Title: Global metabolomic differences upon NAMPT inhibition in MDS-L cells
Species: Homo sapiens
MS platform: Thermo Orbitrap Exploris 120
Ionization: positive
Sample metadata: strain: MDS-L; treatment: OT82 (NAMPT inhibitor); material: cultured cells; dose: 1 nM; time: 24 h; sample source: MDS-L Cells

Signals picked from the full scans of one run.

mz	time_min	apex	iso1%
846.439	0.67	2.1e5	-
596.664	0.67	2.1e5	-
476.689	0.67	2.0e5	-
320.771	0.67	2.0e5	-
686.558	0.67	1.9e5	-
742.456	0.67	1.8e5	-
868.423	0.67	1.7e5	-
534.695	0.67	1.6e5	-
634.638	0.67	1.4e5	-
660.614	0.67	1.4e5	-
262.859	0.67	1.3e5	-
155.043	0.67	1.1e5	-
191.040	0.67	3.5e5	-
120.066	0.67	2.4e5	-
333.965	0.67	2.3e5	-
90.055	0.67	2.1e5	-
654.623	0.67	1.9e5	-
102.055	0.67	1.8e5	-
326.014	0.67	1.5e5	-
532.698	0.67	1.2e5	-
614.635	0.67	1.1e5	-
516.724	0.68	3.3e5	-
205.068	0.68	2.3e5	-
600.658	0.68	2.0e5	-
323.011	0.68	1.9e5	-
578.676	0.68	2.2e5	-
311.983	0.68	1.8e5	-
164.008	0.68	1.7e5	-
483.647	0.69	5.0e5	-
176.055	0.69	4.8e5	-
445.971	0.69	4.5e5	-
540.363	0.69	4.4e5	57
212.053	0.69	4.0e5	-
72.081	0.69	4.0e5	-
635.142	0.69	3.9e5	-
441.788	0.69	3.5e5	-
134.027	0.69	3.4e5	-
433.781	0.69	3.2e5	-
156.102	0.69	3.1e5	-
268.894	0.69	2.9e5	-
